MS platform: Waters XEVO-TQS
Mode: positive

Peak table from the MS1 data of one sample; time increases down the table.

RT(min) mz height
5.08 463.824 4.2e7
5.08 464.209 4.1e7
5.08 463.952 4.1e7
5.08 464.016 3.9e7
5.08 464.080 3.9e7
5.08 464.273 3.7e7
5.08 464.401 3.6e7
5.08 464.529 3.2e7
5.08 464.657 2.4e7
5.08 769.204 7.9e6
5.11 783.224 1.3e7
5.11 808.255 1.2e7
5.11 806.142 1.2e7
5.11 784.568 1.0e7
5.11 783.672 8.9e6
5.15 780.023 1.3e7
5.15 808.575 1.1e7
5.15 807.166 1.1e7
5.15 807.103 9.5e6
5.15 808.703 9.1e6
5.15 806.974 8.6e6
5.15 807.359 8.5e6
5.15 806.846 8.2e6
5.15 808.767 7.9e6
5.18 759.025 5.2e7
5.18 759.665 3.8e7
5.18 759.857 3.3e7
5.18 782.583 1.9e7
5.18 783.160 1.2e7
5.18 808.383 1.2e7
5.18 808.511 1.2e7
5.18 784.440 1.1e7
5.18 808.639 1.0e7
5.18 781.495 9.2e6
5.18 785.080 8.9e6
5.18 785.464 7.5e6
5.18 785.144 7.2e6
5.22 758.513 9.9e7
5.22 758.321 9.5e7
5.22 758.384 9.5e7
5.22 758.449 9.0e7
5.22 758.257 8.3e7
5.22 758.192 8.3e7
5.22 758.577 8.3e7
5.22 758.641 8.3e7
5.22 758.705 7.3e7
5.22 758.128 7.3e7
5.22 758.064 7.2e7
5.22 758.769 7.1e7
5.22 759.089 6.0e7
5.22 759.153 5.8e7
5.22 759.281 5.8e7
5.22 758.961 5.6e7
5.22 758.000 5.6e7
5.22 758.833 5.4e7
5.22 759.473 5.4e7
5.22 759.217 5.2e7
5.22 759.345 5.1e7
5.22 757.936 4.9e7
5.22 758.897 4.9e7
5.22 759.409 4.7e7
5.22 760.177 4.6e7
5.22 759.537 4.3e7
5.22 759.601 4.3e7
5.22 760.433 4.3e7
5.22 760.305 4.2e7
5.22 760.113 4.1e7
5.22 760.497 4.0e7
5.22 759.921 3.8e7
5.22 759.985 3.7e7
5.22 760.049 3.5e7
5.22 759.729 3.5e7
5.22 759.793 3.2e7
5.22 760.753 3.2e7
5.22 760.817 2.9e7
5.22 760.881 2.5e7
5.22 757.872 2.5e7
5.22 761.009 2.2e7
5.22 761.457 2.2e7
5.22 761.265 2.2e7
5.22 761.329 2.1e7
5.22 761.522 1.8e7
5.22 780.279 1.6e7
5.22 780.471 1.6e7
5.22 780.151 1.6e7
5.22 782.007 1.5e7
5.22 780.599 1.5e7
5.22 780.535 1.5e7
5.22 780.407 1.4e7
5.22 761.778 1.4e7
5.22 780.663 1.4e7
5.22 780.215 1.4e7
5.22 784.184 1.2e7
5.22 765.555 1.1e7
5.22 810.303 1.1e7
5.22 783.992 1.1e7
5.22 781.111 1.1e7
5.22 781.239 1.1e7
5.22 785.016 1.1e7
5.22 781.303 1.1e7
5.22 781.879 1.0e7
5.22 757.808 9.8e6
5.22 780.919 9.6e6
5.22 766.259 9.3e6
5.22 781.559 9.1e6
5.22 779.959 8.9e6
5.22 805.950 8.0e6
5.22 627.465 7.9e6
5.22 807.295 7.3e6
5.22 627.529 7.0e6
5.22 809.023 6.0e6
5.25 760.945 2.5e7
5.25 782.327 2.0e7
5.25 782.520 2.0e7
5.25 782.391 1.9e7
5.25 782.071 1.8e7
5.25 780.343 1.7e7
5.25 782.135 1.6e7
5.25 780.087 1.6e7
5.25 806.270 1.5e7
5.25 781.943 1.4e7
5.25 783.096 1.3e7
5.25 784.312 1.3e7
5.25 782.840 1.3e7
5.25 782.968 1.2e7
5.25 808.447 1.2e7
5.25 808.319 1.2e7
5.25 236.395 1.2e7
5.25 780.727 1.1e7
5.25 811.136 1.1e7
5.25 783.032 1.1e7
5.25 781.175 9.9e6
5.25 780.983 9.7e6
5.25 766.515 8.5e6
5.25 783.864 8.4e6
5.25 811.008 7.9e6
5.25 784.952 7.9e6
5.25 740.523 6.6e6
5.25 811.392 5.6e6
5.28 760.369 4.3e7
5.28 760.625 4.0e7
5.28 760.561 3.9e7
5.28 760.689 3.5e7
5.28 235.883 3.2e7
5.28 236.011 3.0e7
5.28 236.075 2.7e7
5.28 236.139 2.7e7
5.28 764.274 2.5e7
5.28 761.201 2.3e7
5.28 764.466 2.2e7
5.28 782.199 2.1e7
5.28 782.647 2.1e7
5.28 782.456 2.0e7
5.28 764.658 2.0e7
5.28 761.393 2.0e7
5.28 236.267 1.9e7
5.28 763.954 1.8e7
5.28 764.850 1.7e7
5.28 236.331 1.7e7
5.28 782.776 1.6e7
5.28 782.712 1.6e7
5.28 765.299 1.6e7
5.28 764.018 1.5e7
5.28 761.649 1.5e7
5.28 784.248 1.5e7
5.28 806.334 1.4e7
5.28 806.526 1.4e7
5.28 764.914 1.4e7
5.28 806.078 1.4e7
5.28 808.063 1.4e7
5.28 810.367 1.4e7
5.28 765.363 1.3e7
5.28 808.127 1.3e7
5.28 784.376 1.3e7
5.28 765.042 1.3e7
5.28 764.786 1.3e7
5.28 784.504 1.3e7
5.28 810.559 1.3e7
5.28 784.632 1.3e7
5.28 783.352 1.3e7
5.28 783.288 1.2e7
5.28 765.427 1.2e7
5.28 810.111 1.2e7
5.28 810.239 1.2e7
5.28 782.904 1.2e7
5.28 807.935 1.2e7
5.28 808.191 1.2e7
5.28 763.890 1.1e7
5.28 783.544 1.0e7
5.28 810.495 1.0e7
5.28 765.939 1.0e7
5.28 810.623 1.0e7
5.28 810.687 1.0e7
5.28 811.264 9.7e6
5.28 765.619 9.7e6
5.28 783.928 9.4e6
5.28 811.072 9.2e6
5.28 812.480 9.1e6
5.28 762.226 9.1e6
5.28 766.323 9.0e6
